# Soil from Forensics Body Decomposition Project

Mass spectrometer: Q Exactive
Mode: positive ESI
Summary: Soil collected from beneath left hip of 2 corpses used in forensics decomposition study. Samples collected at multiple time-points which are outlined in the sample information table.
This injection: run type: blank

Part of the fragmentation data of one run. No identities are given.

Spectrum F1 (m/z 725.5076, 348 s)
++++ over 60%: 725.511. ++ 5 to 25%: 707.505. + up to 5%: 708.509 / 685.450 / 681.543 / 455.308 / 395.229 / 319.229 / 317.212 / 225.045.

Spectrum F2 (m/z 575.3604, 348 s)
++++ over 60%: 575.360. + up to 5%: 559.382 / 558.386 / 557.372 / 513.359 / 409.180 / 325.083 / 255.003 / 254.963 / 171.016.

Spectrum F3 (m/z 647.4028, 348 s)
++++ over 60%: 647.401. + up to 5%: 607.302 / 588.513 / 587.507 / 281.106 / 254.967 / 229.003 / 171.016 / 96.923.

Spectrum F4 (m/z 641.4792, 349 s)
++++ over 60%: 641.479. ++ 5 to 25%: 171.014. + up to 5%: 601.484 / 268.978 / 254.962 / 247.016 / 229.001 / 214.986 / 155.021 / 153.005.

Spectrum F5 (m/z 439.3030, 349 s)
++++ over 60%: 439.303.

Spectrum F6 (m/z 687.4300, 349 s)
++++ over 60%: 687.435. ++ 5 to 25%: 669.442 / 653.547 / 635.538 / 599.407 / 171.014. + up to 5%: 525.344 / 431.215 / 407.308 / 81.071.

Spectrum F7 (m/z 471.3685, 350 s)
++++ over 60%: 171.014. +++ 25 to 60%: 239.113. ++ 5 to 25%: 471.371 / 240.114 / 221.102 / 172.013 / 155.019 / 153.003. + up to 5%: 173.011 / 169.035.

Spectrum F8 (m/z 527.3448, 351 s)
++++ over 60%: 509.345. +++ 25 to 60%: 510.349 / 287.116. ++ 5 to 25%: 511.360 / 455.307 / 261.100.

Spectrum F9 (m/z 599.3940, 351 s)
++++ over 60%: 599.394. ++ 5 to 25%: 578.969 / 559.352 / 531.357 / 513.346 / 247.011 / 229.001 / 214.986 / 213.006. + up to 5%: 578.468.

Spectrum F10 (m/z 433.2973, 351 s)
++++ over 60%: 229.001. +++ 25 to 60%: 433.295 / 247.012 / 214.986 / 213.006. ++ 5 to 25%: 281.105 / 267.090 / 232.996 / 230.001 / 197.012.

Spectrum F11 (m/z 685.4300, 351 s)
++++ over 60%: 685.429. + up to 5%: 669.444 / 668.437 / 667.417 / 648.502 / 647.497 / 599.405 / 431.214 / 171.016 / 91.058.

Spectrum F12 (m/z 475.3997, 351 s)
++++ over 60%: 171.014. +++ 25 to 60%: 475.399. ++ 5 to 25%: 435.308 / 434.300 / 239.113 / 230.001 / 229.005 / 173.013 / 172.016 / 155.019.

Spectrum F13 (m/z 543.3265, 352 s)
++++ over 60%: 543.331 / 455.298. +++ 25 to 60%: 525.421 / 524.411 / 503.303 / 456.302 / 287.110 / 227.022 / 225.043. ++ 5 to 25%: 359.139.

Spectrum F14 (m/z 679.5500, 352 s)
++++ over 60%: 679.550. + up to 5%: 678.544.

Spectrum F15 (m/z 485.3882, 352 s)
++++ over 60%: 485.386 / 185.029 / 171.014. ++ 5 to 25%: 239.114 / 186.029 / 169.035 / 167.055 / 167.019 / 155.019 / 153.003.

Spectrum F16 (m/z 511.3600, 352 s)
++++ over 60%: 511.361. + up to 5%: 511.290 / 510.365.

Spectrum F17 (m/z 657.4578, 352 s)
++++ over 60%: 171.014. +++ 25 to 60%: 173.013 / 172.017. ++ 5 to 25%: 639.546 / 638.554 / 407.308 / 155.021 / 153.005 / 95.087 / 81.071.

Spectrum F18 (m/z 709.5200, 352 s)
++++ over 60%: 709.521. + up to 5%: 693.521 / 692.615 / 692.524 / 691.611 / 691.505 / 455.308 / 379.321 / 379.234.

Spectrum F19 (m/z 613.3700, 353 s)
++++ over 60%: 613.371. ++ 5 to 25%: 433.299 / 229.001. + up to 5%: 595.372 / 434.299 / 359.156 / 281.106 / 247.016 / 214.989 / 213.006.

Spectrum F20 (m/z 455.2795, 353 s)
++++ over 60%: 171.014. +++ 25 to 60%: 413.266. ++ 5 to 25%: 414.270 / 301.141 / 273.028 / 239.113 / 221.106 / 169.035 / 155.019 / 153.005.

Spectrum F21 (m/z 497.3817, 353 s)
++++ over 60%: 497.382 / 171.014. ++ 5 to 25%: 476.402 / 475.399 / 391.306 / 239.112 / 172.014 / 155.019 / 153.003. + up to 5%: 223.118.

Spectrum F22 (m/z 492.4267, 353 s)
++++ over 60%: 171.014. +++ 25 to 60%: 476.402 / 475.399 / 239.113. ++ 5 to 25%: 477.400 / 391.305 / 223.118 / 172.014 / 155.019 / 153.003.

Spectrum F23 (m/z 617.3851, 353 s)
++++ over 60%: 617.384. ++ 5 to 25%: 229.001. + up to 5%: 576.367 / 513.353 / 281.110 / 247.016 / 230.001 / 214.989 / 213.007 / 197.014.

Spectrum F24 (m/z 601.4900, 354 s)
++++ over 60%: 601.487 / 229.001. +++ 25 to 60%: 247.012 / 214.986 / 213.006. ++ 5 to 25%: 248.990 / 232.996 / 230.001 / 198.991 / 197.012.

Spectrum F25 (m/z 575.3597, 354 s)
++++ over 60%: 575.360. + up to 5%: 559.381 / 558.371 / 557.373 / 413.284 / 245.091 / 240.988 / 227.025 / 225.046 / 171.016.

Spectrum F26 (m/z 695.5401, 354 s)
++++ over 60%: 695.542. + up to 5%: 678.540 / 677.534 / 365.255 / 311.299 / 171.016.

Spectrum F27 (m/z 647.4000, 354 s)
++++ over 60%: 647.399. + up to 5%: 587.504 / 359.255 / 341.242 / 247.014 / 229.002 / 213.009 / 171.016 / 96.923 / 95.087.

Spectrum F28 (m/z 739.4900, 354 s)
++++ over 60%: 739.487. +++ 25 to 60%: 433.298. ++ 5 to 25%: 721.480 / 434.300 / 279.157 / 229.001 / 214.989. + up to 5%: 722.503 / 455.309 / 213.010.

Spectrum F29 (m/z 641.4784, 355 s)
++++ over 60%: 641.479. ++ 5 to 25%: 171.016. + up to 5%: 601.485 / 270.994 / 268.978 / 254.963 / 229.001 / 214.985 / 213.006 / 89.061.

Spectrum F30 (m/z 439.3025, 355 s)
++++ over 60%: 439.302. + up to 5%: 216.901 / 214.903 / 109.947 / 89.061.

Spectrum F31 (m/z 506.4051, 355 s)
++++ over 60%: 171.014. +++ 25 to 60%: 471.368 / 239.113. ++ 5 to 25%: 473.369 / 472.371 / 240.114 / 221.102 / 172.013 / 155.019 / 153.003.

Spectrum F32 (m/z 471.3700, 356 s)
++++ over 60%: 171.014. +++ 25 to 60%: 239.113. ++ 5 to 25%: 471.370 / 240.114 / 221.102 / 172.013 / 155.019 / 153.003. + up to 5%: 173.009 / 83.086.

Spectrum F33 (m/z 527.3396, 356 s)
++++ over 60%: 509.344. +++ 25 to 60%: 510.347 / 455.306 / 287.111 / 171.016 / 130.160. ++ 5 to 25%: 209.051 / 197.063 / 89.061.

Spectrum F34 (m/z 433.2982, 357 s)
++++ over 60%: 229.001. +++ 25 to 60%: 433.297 / 247.012 / 214.985 / 213.006. ++ 5 to 25%: 281.105 / 267.089 / 232.996 / 230.001 / 197.011.

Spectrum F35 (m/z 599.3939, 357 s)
++++ over 60%: 599.394. ++ 5 to 25%: 559.350 / 531.356 / 513.347 / 247.012 / 229.001 / 214.986 / 213.006. + up to 5%: 232.996 / 197.011.

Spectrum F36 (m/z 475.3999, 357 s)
++++ over 60%: 347.176. +++ 25 to 60%: 459.302 / 434.299 / 403.239 / 291.114 / 235.051 / 171.014. ++ 5 to 25%: 435.297 / 348.180 / 229.001.

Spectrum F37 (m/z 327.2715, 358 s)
++++ over 60%: 95.016. +++ 25 to 60%: 327.272. ++ 5 to 25%: 96.015 / 77.006. + up to 5%: 113.027 / 97.102 / 97.013 / 89.060 / 83.086 / 81.070.

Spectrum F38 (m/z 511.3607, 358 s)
++++ over 60%: 511.360. + up to 5%: 171.016.

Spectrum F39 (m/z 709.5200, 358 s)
++++ over 60%: 709.520. + up to 5%: 693.519 / 692.624 / 692.527 / 691.606 / 691.505 / 455.307 / 379.227 / 303.235 / 91.059.

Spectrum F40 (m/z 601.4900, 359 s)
++++ over 60%: 601.497 / 229.001. +++ 25 to 60%: 247.012 / 214.986 / 213.006. ++ 5 to 25%: 281.105 / 232.996 / 230.001 / 198.991 / 197.011.

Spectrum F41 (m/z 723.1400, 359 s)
++++ over 60%: 723.144 / 167.055. +++ 25 to 60%: 149.045. ++ 5 to 25%: 706.490 / 705.490 / 393.207 / 317.208 / 171.014 / 168.058 / 147.120.

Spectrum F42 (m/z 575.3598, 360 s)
++++ over 60%: 575.361. ++ 5 to 25%: 558.375 / 557.373 / 254.963 / 227.025 / 225.043 / 171.014. + up to 5%: 413.275 / 409.172 / 240.987.

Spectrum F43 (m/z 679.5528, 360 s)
++++ over 60%: 679.551. + up to 5%: 663.481 / 645.479 / 254.967 / 171.016 / 123.082 / 109.103 / 95.087 / 89.061 / 81.071.

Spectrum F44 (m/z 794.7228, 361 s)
++++ over 60%: 171.014. +++ 25 to 60%: 794.722. ++ 5 to 25%: 475.400 / 391.305 / 239.113 / 172.013 / 155.019 / 153.003. + up to 5%: 476.401 / 223.118.

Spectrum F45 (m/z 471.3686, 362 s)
++++ over 60%: 171.014. +++ 25 to 60%: 471.369 / 239.113. ++ 5 to 25%: 240.114 / 221.102 / 172.014 / 155.019 / 153.003. + up to 5%: 173.009 / 83.086.

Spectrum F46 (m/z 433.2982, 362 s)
++++ over 60%: 229.001. +++ 25 to 60%: 433.298 / 247.012 / 214.986 / 213.006. ++ 5 to 25%: 281.105 / 267.089 / 232.996 / 230.001 / 197.011.

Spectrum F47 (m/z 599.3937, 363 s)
++++ over 60%: 599.394. +++ 25 to 60%: 229.001. ++ 5 to 25%: 247.012 / 232.996 / 214.986 / 213.006 / 197.011. + up to 5%: 559.352 / 513.347 / 281.105.

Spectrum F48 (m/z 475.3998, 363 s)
++++ over 60%: 434.300 / 229.001 / 171.014. +++ 25 to 60%: 435.298 / 433.298 / 247.012 / 230.998 / 230.001 / 214.989. ++ 5 to 25%: 213.006.

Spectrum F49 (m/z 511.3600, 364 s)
++++ over 60%: 511.360. + up to 5%: 171.014 / 89.060.

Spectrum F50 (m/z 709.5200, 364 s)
++++ over 60%: 709.520. + up to 5%: 693.531 / 692.527 / 691.611 / 691.505 / 455.304 / 379.321 / 379.234 / 303.235 / 87.045.

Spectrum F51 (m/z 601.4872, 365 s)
++++ over 60%: 229.001. +++ 25 to 60%: 247.012 / 214.986 / 213.006. ++ 5 to 25%: 281.105 / 267.089 / 232.996 / 230.001 / 198.991 / 197.012.

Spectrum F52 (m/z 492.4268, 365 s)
++++ over 60%: 171.014. +++ 25 to 60%: 475.400. ++ 5 to 25%: 477.400 / 476.402 / 391.306 / 239.113 / 223.118 / 172.014 / 155.019 / 153.003.

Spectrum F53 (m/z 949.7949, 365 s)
++++ over 60%: 171.014. +++ 25 to 60%: 475.400. ++ 5 to 25%: 601.485 / 476.402 / 391.305 / 239.113 / 229.001 / 172.014 / 155.019 / 153.003.

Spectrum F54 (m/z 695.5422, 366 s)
++++ over 60%: 695.542. + up to 5%: 678.540 / 677.535 / 171.014 / 89.060.

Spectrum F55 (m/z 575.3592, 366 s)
++++ over 60%: 575.360. ++ 5 to 25%: 557.373 / 325.077 / 254.998 / 254.963 / 240.983 / 229.004 / 227.025 / 225.043 / 171.014.

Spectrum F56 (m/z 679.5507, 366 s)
++++ over 60%: 679.550. + up to 5%: 495.274 / 258.960 / 254.966 / 229.003 / 171.014 / 133.102 / 95.087.

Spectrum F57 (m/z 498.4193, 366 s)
++++ over 60%: 171.014. ++ 5 to 25%: 476.402 / 475.399 / 391.305 / 239.113 / 172.013 / 155.019 / 153.003. + up to 5%: 223.118 / 173.011.

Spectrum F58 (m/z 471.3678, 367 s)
++++ over 60%: 171.014. +++ 25 to 60%: 471.368. ++ 5 to 25%: 239.113 / 221.102 / 172.014 / 155.019 / 153.003. + up to 5%: 173.011 / 169.035 / 83.086.

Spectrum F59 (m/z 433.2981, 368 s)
++++ over 60%: 229.001. +++ 25 to 60%: 433.298 / 247.012 / 214.986 / 213.006. ++ 5 to 25%: 281.105 / 267.089 / 232.996 / 230.001 / 197.011.

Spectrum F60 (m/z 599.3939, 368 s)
++++ over 60%: 599.394. +++ 25 to 60%: 229.001. ++ 5 to 25%: 247.012 / 232.996 / 214.986 / 213.006 / 198.991 / 197.011. + up to 5%: 513.347 / 281.106.

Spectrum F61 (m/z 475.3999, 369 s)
++++ over 60%: 434.300 / 229.001 / 171.014. +++ 25 to 60%: 435.297 / 433.298 / 230.999 / 230.001. ++ 5 to 25%: 247.012 / 214.989 / 213.007.

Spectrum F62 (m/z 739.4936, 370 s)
++++ over 60%: 739.483 / 433.298 / 229.001. +++ 25 to 60%: 434.300. ++ 5 to 25%: 307.212 / 281.110 / 247.012 / 232.997 / 214.986 / 213.006.

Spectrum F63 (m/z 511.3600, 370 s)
++++ over 60%: 511.360. + up to 5%: 429.281 / 261.098 / 171.014 / 133.088 / 89.060.

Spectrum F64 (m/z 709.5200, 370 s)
++++ over 60%: 709.521. + up to 5%: 693.525 / 692.615 / 692.506 / 691.601 / 691.505 / 379.228 / 303.235 / 229.002.

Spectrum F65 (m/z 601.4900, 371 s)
++++ over 60%: 229.001. +++ 25 to 60%: 601.498 / 247.012 / 214.986 / 213.006. ++ 5 to 25%: 281.105 / 232.996 / 230.001 / 198.991 / 197.012.

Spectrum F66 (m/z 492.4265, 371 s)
++++ over 60%: 171.014. +++ 25 to 60%: 476.402 / 475.399. ++ 5 to 25%: 477.400 / 391.305 / 239.113 / 223.118 / 172.014 / 155.019 / 153.003.

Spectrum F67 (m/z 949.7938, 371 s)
++++ over 60%: 171.014. +++ 25 to 60%: 475.399 / 239.113. ++ 5 to 25%: 601.486 / 476.402 / 391.305 / 229.001 / 172.014 / 155.019 / 153.003.

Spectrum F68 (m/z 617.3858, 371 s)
++++ over 60%: 617.391 / 229.001. +++ 25 to 60%: 247.012 / 213.006. ++ 5 to 25%: 297.101 / 281.105 / 231.002 / 230.001 / 214.986 / 197.012.

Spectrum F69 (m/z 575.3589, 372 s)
++++ over 60%: 575.360. ++ 5 to 25%: 557.372 / 325.077 / 254.999 / 254.963 / 240.983 / 227.025. + up to 5%: 413.276 / 229.005 / 225.043.

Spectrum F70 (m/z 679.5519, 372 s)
++++ over 60%: 679.549. + up to 5%: 495.271 / 258.961 / 254.967 / 240.951 / 229.003 / 171.016 / 95.087.

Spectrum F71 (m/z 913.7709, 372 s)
++++ over 60%: 255.003 / 254.967 / 240.983. +++ 25 to 60%: 325.077 / 274.989 / 272.978 / 270.995 / 268.978 / 256.978. ++ 5 to 25%: 255.967.

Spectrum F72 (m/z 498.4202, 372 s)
++++ over 60%: 171.014. ++ 5 to 25%: 476.402 / 475.399 / 391.305 / 239.113 / 172.013 / 155.019 / 153.003. + up to 5%: 223.118 / 173.011.

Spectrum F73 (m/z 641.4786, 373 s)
++++ over 60%: 641.479. ++ 5 to 25%: 601.486 / 268.978 / 254.962 / 229.001 / 214.986 / 171.014. + up to 5%: 270.993 / 247.012 / 232.996.

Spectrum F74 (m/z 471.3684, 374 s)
++++ over 60%: 171.014. +++ 25 to 60%: 471.369. ++ 5 to 25%: 239.113 / 172.013 / 155.019 / 153.003. + up to 5%: 407.300 / 221.102 / 173.009 / 83.086.

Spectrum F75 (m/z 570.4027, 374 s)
++++ over 60%: 248.995 / 232.996 / 214.986 / 209.048. +++ 25 to 60%: 536.369 / 535.366 / 230.980. ++ 5 to 25%: 537.366 / 250.974 / 234.979.

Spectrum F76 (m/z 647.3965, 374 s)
++++ over 60%: 647.396. ++ 5 to 25%: 229.001 / 171.016 / 109.103 / 95.087. + up to 5%: 611.443 / 281.108 / 213.010 / 123.118 / 81.071.

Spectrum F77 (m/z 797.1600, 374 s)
++++ over 60%: 797.161. +++ 25 to 60%: 229.002. ++ 5 to 25%: 247.016 / 233.000 / 230.005 / 214.989 / 213.010 / 171.016. + up to 5%: 248.994 / 197.013.

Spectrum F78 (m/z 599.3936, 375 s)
++++ over 60%: 599.394. +++ 25 to 60%: 229.001. ++ 5 to 25%: 281.105 / 247.012 / 232.996 / 214.986 / 213.006 / 198.991 / 197.011. + up to 5%: 267.090.

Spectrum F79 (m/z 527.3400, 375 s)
++++ over 60%: 209.048 / 171.016. +++ 25 to 60%: 133.087 / 130.161. ++ 5 to 25%: 508.428 / 227.024 / 155.020 / 153.005 / 95.087 / 89.061.

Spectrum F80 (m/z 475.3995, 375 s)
++++ over 60%: 171.014. ++ 5 to 25%: 434.301 / 391.308 / 239.113 / 173.013 / 172.016 / 155.019 / 153.005 / 133.086 / 89.060.

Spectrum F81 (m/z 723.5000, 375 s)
++++ over 60%: 723.498. ++ 5 to 25%: 705.507. + up to 5%: 707.504 / 706.494 / 393.208 / 317.214 / 299.067 / 229.005 / 147.122 / 91.058.

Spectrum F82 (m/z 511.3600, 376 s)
++++ over 60%: 511.360. + up to 5%: 471.343 / 470.332 / 469.328 / 429.283 / 261.094 / 171.014 / 133.086 / 89.060 / 85.103.

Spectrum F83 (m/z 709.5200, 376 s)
++++ over 60%: 709.521. + up to 5%: 693.521 / 692.527 / 691.506 / 455.306 / 379.227 / 303.234.

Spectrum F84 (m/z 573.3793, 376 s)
++++ over 60%: 573.379. ++ 5 to 25%: 557.374 / 293.142 / 247.012 / 229.001 / 227.022 / 225.043. + up to 5%: 213.009 / 211.027 / 171.016.

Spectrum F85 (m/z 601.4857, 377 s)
++++ over 60%: 229.001. +++ 25 to 60%: 247.012 / 214.986 / 213.006. ++ 5 to 25%: 281.105 / 267.090 / 232.996 / 230.001 / 198.991 / 197.011.

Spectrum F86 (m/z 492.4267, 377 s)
++++ over 60%: 171.014. +++ 25 to 60%: 475.399 / 239.113. ++ 5 to 25%: 477.400 / 476.402 / 391.305 / 223.118 / 172.014 / 155.019 / 153.003.

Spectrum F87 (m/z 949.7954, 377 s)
++++ over 60%: 171.014. +++ 25 to 60%: 475.399. ++ 5 to 25%: 601.486 / 476.402 / 391.306 / 239.113 / 229.001 / 172.014 / 155.019 / 153.003.

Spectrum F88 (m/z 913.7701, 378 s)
++++ over 60%: 255.003 / 254.967 / 240.983. +++ 25 to 60%: 325.077 / 274.989 / 268.978 / 256.979. ++ 5 to 25%: 272.978 / 270.994 / 255.967.

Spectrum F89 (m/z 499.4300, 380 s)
++++ over 60%: 171.014. ++ 5 to 25%: 477.401 / 476.402 / 475.399 / 391.305 / 239.113 / 173.010 / 172.014 / 155.019 / 153.003.

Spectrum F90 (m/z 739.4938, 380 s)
++++ over 60%: 433.298. +++ 25 to 60%: 434.300 / 229.001 / 214.986. ++ 5 to 25%: 307.211 / 281.105 / 247.012 / 232.997 / 213.006 / 171.016.

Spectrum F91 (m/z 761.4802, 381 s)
++++ over 60%: 761.481. + up to 5%: 757.683 / 273.776 / 229.004 / 171.017 / 136.042 / 95.087 / 91.059 / 90.093 / 89.061.

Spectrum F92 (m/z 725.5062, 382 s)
++++ over 60%: 725.507. ++ 5 to 25%: 707.506 / 461.329 / 227.023 / 225.043. + up to 5%: 709.592 / 708.522 / 455.305 / 211.030 / 171.016.

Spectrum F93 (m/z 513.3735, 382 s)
++++ over 60%: 513.376. + up to 5%: 494.885 / 494.374 / 429.281 / 261.095 / 171.014 / 133.087 / 89.060.

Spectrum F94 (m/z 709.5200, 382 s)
++++ over 60%: 709.521. + up to 5%: 693.519 / 692.509 / 691.508 / 455.308 / 379.227 / 303.233 / 229.004.

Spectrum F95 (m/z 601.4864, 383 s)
++++ over 60%: 601.486 / 229.001. +++ 25 to 60%: 247.012 / 214.986 / 213.006. ++ 5 to 25%: 281.105 / 232.996 / 230.001 / 198.991 / 197.012.

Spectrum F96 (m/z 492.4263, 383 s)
++++ over 60%: 171.014. +++ 25 to 60%: 475.399. ++ 5 to 25%: 477.400 / 476.402 / 391.306 / 239.113 / 223.118 / 172.014 / 155.019 / 153.003.

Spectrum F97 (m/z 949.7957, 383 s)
++++ over 60%: 171.014. +++ 25 to 60%: 475.400. ++ 5 to 25%: 601.486 / 476.402 / 391.306 / 239.113 / 229.001 / 172.014 / 155.019 / 153.003.

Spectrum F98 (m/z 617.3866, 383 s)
++++ over 60%: 617.387 / 229.001. ++ 5 to 25%: 297.100 / 281.105 / 247.012 / 230.999 / 230.001 / 214.985 / 213.006 / 197.012.

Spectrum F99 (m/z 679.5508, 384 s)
++++ over 60%: 679.549. + up to 5%: 663.477 / 495.274 / 171.014.

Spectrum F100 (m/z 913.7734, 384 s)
++++ over 60%: 255.003 / 254.967 / 240.983. +++ 25 to 60%: 325.077 / 270.995 / 268.978 / 256.979. ++ 5 to 25%: 274.989 / 272.977 / 255.966.
